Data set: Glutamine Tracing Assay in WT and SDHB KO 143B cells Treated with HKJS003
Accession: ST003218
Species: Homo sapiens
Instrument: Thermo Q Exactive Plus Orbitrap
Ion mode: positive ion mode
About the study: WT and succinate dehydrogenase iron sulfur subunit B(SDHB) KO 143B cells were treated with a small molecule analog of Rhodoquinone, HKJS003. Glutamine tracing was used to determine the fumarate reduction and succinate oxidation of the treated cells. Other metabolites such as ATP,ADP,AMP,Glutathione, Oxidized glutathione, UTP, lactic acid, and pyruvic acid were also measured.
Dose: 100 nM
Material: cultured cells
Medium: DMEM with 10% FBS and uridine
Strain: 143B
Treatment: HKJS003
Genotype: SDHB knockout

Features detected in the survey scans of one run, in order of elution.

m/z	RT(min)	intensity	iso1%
199.133	7.27	3.2e4	-
141.139	7.30	5.1e5	-
197.090	7.30	5.1e5	6
274.187	7.30	4.1e5	12
185.165	7.30	3.6e5	12
178.109	7.30	2.8e5	-
385.129	7.30	2.3e5	-
251.140	7.30	2.2e5	-
284.197	7.30	1.3e5	-
129.066	7.30	1.2e5	-
257.154	7.30	9.9e4	-
244.129	7.30	9.1e4	-
264.085	7.30	8.6e4	-
213.064	7.30	7.7e4	-
174.089	7.30	7.3e4	-
219.072	7.30	6.2e4	-
367.119	7.30	4.1e4	-
132.166	7.30	3.5e4	-
200.049	7.30	3.4e4	-
210.017	7.32	5.6e5	-
242.103	7.32	2.7e5	24
219.027	7.32	7.9e4	-
414.178	7.32	7.5e4	-
226.129	7.32	7.2e4	-
267.976	7.32	5.7e4	-
130.123	7.32	4.7e4	-
164.107	7.32	4.3e4	-
198.089	7.35	4.5e5	11
148.097	7.35	3.2e5	-
112.076	7.35	1.5e5	-
204.009	7.35	1.4e5	-
225.991	7.35	1.1e5	-
119.086	7.35	5.3e4	-
391.284	7.35	5.1e4	-
234.185	7.35	3.1e4	-
70.066	7.37	4.6e5	-
74.024	7.37	2.1e5	-
255.135	7.37	2.0e5	-
147.022	7.37	1.9e5	-
212.105	7.37	6.0e4	-
268.119	7.37	5.5e4	-
220.064	7.37	5.5e4	-
184.030	7.37	4.8e4	-
407.161	7.37	4.6e4	-
313.176	7.37	4.0e4	-
220.133	7.37	3.8e4	-
138.907	7.37	3.6e4	-
209.154	7.37	3.6e4	-
152.107	7.37	2.9e4	-
286.130	7.39	5.9e5	6
277.090	7.39	1.8e5	-
224.113	7.39	1.8e5	-
75.027	7.39	1.5e5	-
279.119	7.39	1.1e5	-
167.053	7.39	9.5e4	-
167.050	7.39	5.2e4	-
169.036	7.39	5.1e4	-
250.109	7.39	4.7e4	-
169.170	7.39	4.4e4	-
124.898	7.39	3.8e4	-
154.123	7.39	2.9e4	-
96.081	7.42	5.9e5	-
90.092	7.42	5.5e5	-
148.097	7.42	3.6e5	-
291.022	7.42	3.1e5	-
300.165	7.42	2.0e5	-
102.055	7.42	1.6e5	-
253.143	7.42	1.5e5	-
247.129	7.42	1.0e5	-
285.014	7.42	6.9e4	-
380.112	7.42	6.6e4	-
210.101	7.42	5.8e4	-
306.996	7.42	5.2e4	-
474.292	7.42	5.2e4	-
234.109	7.42	4.3e4	-
137.071	7.42	3.8e4	-
105.063	7.42	3.3e4	-
344.091	7.44	3.2e5	-
203.103	7.44	2.3e5	-
205.068	7.44	2.2e5	-
406.132	7.44	1.2e5	-
209.104	7.44	1.1e5	-
246.181	7.44	9.9e4	-
182.033	7.44	9.4e4	-
212.106	7.44	9.0e4	-
325.035	7.44	7.9e4	-
235.093	7.44	7.9e4	-
208.120	7.44	6.4e4	-
294.066	7.44	6.4e4	-
348.980	7.44	6.0e4	-
209.117	7.44	4.9e4	-
383.218	7.44	3.7e4	-
190.050	7.44	2.8e4	-
98.985	7.47	4.9e5	-
173.021	7.47	3.8e5	-
292.116	7.47	3.5e5	-
140.011	7.47	3.2e5	-
143.045	7.47	1.2e5	-
429.208	7.47	1.1e5	-
349.108	7.47	8.8e4	-
